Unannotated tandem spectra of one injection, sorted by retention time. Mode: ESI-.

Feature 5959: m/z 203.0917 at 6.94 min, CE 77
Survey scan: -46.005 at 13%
59.0139/37 | 59.7364/5 | 77.6166/4 |
79.3406/4 | 81.2483/5 | 82.5873/4 |
121.0887/100

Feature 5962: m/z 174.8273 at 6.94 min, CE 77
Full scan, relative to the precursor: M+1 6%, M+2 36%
54.1750/8 | 102.0828/9 | 106.6770/7 |
109.6984/8 | 174.8287/100

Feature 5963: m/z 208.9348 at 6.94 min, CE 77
51.5251/90 | 73.1672/80 | 83.5656/100 |
85.2490/87 | 114.3973/84 | 205.1957/90

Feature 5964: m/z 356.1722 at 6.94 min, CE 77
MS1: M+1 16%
58.9745/100 | 70.8110/94 | 200.7243/93 |
300.4327/90

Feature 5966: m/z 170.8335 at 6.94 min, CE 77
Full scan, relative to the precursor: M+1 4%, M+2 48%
77.1070/2 | 78.0601/2 | 127.0770/4 |
170.8336/100

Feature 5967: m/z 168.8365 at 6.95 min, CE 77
58.6236/4 | 69.0270/4 | 76.7195/4 |
100.0758/4 | 168.8366/100

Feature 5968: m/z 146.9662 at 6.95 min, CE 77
45.9935/4 | 61.9885/100

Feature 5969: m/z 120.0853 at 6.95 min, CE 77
40.6061/3 | 42.8422/3 | 61.9885/53 |
81.3510/3 | 120.0854/100

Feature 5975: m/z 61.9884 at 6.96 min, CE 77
45.9936/7 | 61.9885/100

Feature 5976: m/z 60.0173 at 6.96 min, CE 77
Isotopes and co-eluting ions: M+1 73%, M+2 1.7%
60.0173/100

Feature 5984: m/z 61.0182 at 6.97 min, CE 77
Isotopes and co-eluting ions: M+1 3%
61.0182/100

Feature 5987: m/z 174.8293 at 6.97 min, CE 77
85.0349/7 | 115.8853/7 | 116.9734/6 |
174.8284/100

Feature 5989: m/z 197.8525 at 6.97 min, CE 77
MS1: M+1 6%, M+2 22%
60.9564/5 | 61.9884/100 | 95.8962/6 |
116.0726/17 | 179.2180/6

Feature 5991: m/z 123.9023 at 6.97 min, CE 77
44.3755/8 | 80.7583/8 | 81.9024/8 |
106.2600/7 | 113.4368/8 | 123.9023/100

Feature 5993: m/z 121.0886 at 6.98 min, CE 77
121.0299/1 | 121.0589/1 | 121.0652/1 |
121.0887/100 | 121.1115/1 | 121.1258/1

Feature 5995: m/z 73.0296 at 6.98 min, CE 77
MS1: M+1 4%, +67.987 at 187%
61.1558/3 | 73.0296/100

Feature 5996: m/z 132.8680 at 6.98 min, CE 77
40.0200/2 | 132.8681/100

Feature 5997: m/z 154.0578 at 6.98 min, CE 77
47.9995/100 | 95.4829/6

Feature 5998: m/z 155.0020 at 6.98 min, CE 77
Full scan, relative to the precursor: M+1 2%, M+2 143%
50.5791/80 | 51.2180/78 | 56.9816/87 |
68.4993/73 | 80.7427/100 | 85.7343/87 |
102.8085/86 | 149.7218/79

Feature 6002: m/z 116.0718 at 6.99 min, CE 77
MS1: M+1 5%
116.0435/1 | 116.0719/100 | 116.0934/1 |
116.1059/1

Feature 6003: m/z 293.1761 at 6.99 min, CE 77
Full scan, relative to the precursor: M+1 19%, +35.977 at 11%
71.0141/7 | 88.9731/5 | 125.1173/5 |
192.1163/10 | 220.1471/53 | 221.1549/100 |
236.1057/57 | 290.3254/5

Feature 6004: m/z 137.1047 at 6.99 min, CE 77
99.9262/14 | 137.1048/100

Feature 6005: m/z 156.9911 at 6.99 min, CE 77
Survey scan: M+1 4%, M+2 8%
54.0706/8 | 59.0139/100 | 68.0166/7

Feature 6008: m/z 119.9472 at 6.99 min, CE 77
57.0752/7 | 61.9885/100

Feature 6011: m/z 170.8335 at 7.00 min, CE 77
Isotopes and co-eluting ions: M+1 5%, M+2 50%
127.0766/25 | 170.8336/100

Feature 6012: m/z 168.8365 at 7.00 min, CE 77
40.2331/4 | 42.1953/4 | 44.8874/3 |
45.4581/4 | 50.8009/4 | 67.5362/4 |
74.6373/4 | 75.5505/4 | 80.5009/3 |
86.1967/3 | 93.7101/4 | 104.4049/4 |
145.8485/3 | 168.8366/100

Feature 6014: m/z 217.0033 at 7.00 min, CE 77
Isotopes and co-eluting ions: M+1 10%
56.6870/8 | 59.0139/100 | 67.2595/7 |
67.6572/8 | 174.9931/31

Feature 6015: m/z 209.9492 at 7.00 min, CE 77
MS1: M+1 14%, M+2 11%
61.9884/100 | 209.9496/16

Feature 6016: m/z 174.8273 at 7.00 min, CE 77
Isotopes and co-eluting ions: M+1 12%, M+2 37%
53.8301/8 | 67.5084/6 | 94.4891/8 |
174.8290/100

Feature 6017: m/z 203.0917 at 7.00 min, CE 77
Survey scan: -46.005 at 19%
56.4409/11 | 59.0139/85 | 65.0984/10 |
121.0885/100 | 137.5122/13

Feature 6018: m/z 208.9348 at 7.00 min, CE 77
50.5765/87 | 53.9117/100 | 78.2270/87 |
80.2394/90 | 82.6200/86 | 83.7121/87 |
90.6648/89 | 99.5903/88 | 104.3829/81 |
126.3627/96 | 133.7722/96 | 138.7821/88

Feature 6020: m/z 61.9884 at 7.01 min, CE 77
45.9935/7 | 61.9885/100

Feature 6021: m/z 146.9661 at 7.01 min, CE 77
45.9936/4 | 61.9885/100

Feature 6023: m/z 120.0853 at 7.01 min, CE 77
44.9668/5 | 48.9363/7 | 61.9885/97 |
120.0854/100

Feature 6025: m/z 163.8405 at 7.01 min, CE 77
44.7457/30 | 86.4374/27 | 163.8406/100

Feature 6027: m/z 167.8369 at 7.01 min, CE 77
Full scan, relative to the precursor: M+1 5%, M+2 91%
41.2553/9 | 54.5251/9 | 70.0739/9 |
87.6503/10 | 132.8683/100 | 167.8366/20

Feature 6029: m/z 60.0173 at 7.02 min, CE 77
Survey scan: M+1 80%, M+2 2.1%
60.0173/100

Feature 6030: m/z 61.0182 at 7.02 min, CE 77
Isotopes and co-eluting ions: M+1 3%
48.0462/1 | 61.0182/100

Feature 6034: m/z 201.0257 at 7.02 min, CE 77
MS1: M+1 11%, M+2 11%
59.0139/100 | 157.0359/6 | 201.0262/4

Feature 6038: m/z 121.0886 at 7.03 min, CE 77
121.0299/1 | 121.0659/1 | 121.0887/100 |
121.1117/1 | 121.1248/1

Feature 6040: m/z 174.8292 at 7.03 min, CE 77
51.6461/6 | 84.1802/7 | 124.1306/7 |
131.4889/8 | 138.0844/7 | 174.8286/100

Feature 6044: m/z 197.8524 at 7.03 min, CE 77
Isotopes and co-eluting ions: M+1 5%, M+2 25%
61.9884/100 | 97.8760/6 | 98.8561/7 |
116.0720/12

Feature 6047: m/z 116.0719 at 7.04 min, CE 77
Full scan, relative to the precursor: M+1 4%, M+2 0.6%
116.0255/2 | 116.0437/1 | 116.0719/100

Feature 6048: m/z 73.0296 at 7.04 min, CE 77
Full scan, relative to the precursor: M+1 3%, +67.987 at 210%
72.9931/5 | 73.0296/100

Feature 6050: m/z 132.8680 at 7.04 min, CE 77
42.1059/2 | 45.2044/2 | 50.0858/2 |
51.1881/2 | 53.2784/2 | 63.3474/2 |
69.6995/2 | 104.3638/2 | 132.8681/100

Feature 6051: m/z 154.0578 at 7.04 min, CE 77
47.9995/100

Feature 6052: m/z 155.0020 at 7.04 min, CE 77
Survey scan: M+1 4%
51.3543/87 | 60.8243/100 | 70.4982/98

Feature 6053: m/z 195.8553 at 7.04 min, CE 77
61.9885/100 | 75.5280/9 | 103.7302/10 |
134.4980/8 | 137.6451/8 | 139.1853/8 |
149.5354/10 | 170.2775/8 | 177.8945/9

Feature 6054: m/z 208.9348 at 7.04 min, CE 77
61.9886/100 | 147.0360/49 | 148.2710/66

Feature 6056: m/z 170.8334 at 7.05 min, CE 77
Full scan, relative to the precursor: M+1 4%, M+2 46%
41.0518/1 | 127.0765/6 | 170.8335/100

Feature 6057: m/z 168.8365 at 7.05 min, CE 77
40.6601/3 | 44.6435/2 | 51.4927/2 |
69.8323/2 | 94.2158/2 | 168.8366/100

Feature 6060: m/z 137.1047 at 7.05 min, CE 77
94.9815/4 | 99.9257/4 | 137.1048/100

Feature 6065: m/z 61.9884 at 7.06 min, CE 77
45.9935/8 | 61.9885/100

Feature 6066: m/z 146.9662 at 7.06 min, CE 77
45.9936/4 | 61.9885/100

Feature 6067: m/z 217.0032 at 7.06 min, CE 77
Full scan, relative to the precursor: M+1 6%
59.0139/100 | 174.9927/34 | 217.0034/10

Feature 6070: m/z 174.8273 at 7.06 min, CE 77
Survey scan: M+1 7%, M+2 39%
63.0522/3 | 146.9376/4 | 165.0278/3 |
174.8286/100

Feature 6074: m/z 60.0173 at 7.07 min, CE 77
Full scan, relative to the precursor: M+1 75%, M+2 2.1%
60.0173/100

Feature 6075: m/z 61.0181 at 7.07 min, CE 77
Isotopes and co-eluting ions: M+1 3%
61.0182/100

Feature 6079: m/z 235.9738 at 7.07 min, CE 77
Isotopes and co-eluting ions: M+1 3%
59.0140/100 | 90.7738/8 | 93.0850/7 |
99.1555/6 | 118.1873/7 | 222.4251/7

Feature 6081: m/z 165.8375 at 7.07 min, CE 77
143.8264/60 | 146.8466/56 | 165.8385/100

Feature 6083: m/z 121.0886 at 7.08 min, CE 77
121.0298/2 | 121.0655/1 | 121.0887/100 |
121.1244/1

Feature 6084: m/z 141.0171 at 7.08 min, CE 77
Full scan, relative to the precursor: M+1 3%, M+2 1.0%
59.0140/100

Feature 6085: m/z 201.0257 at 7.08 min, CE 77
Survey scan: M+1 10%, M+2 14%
59.0139/100 | 157.0359/5 | 201.0268/6

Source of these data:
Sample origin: Escherichia coli
Instrument: Thermo Orbitrap Exploris 240
Preparation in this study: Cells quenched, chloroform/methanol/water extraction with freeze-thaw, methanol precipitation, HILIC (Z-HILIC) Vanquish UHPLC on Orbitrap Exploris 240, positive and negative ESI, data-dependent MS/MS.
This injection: strain: clinical isolate; time: 4 h; dose: 4x MIC; material: bacterial cell pellet
Project: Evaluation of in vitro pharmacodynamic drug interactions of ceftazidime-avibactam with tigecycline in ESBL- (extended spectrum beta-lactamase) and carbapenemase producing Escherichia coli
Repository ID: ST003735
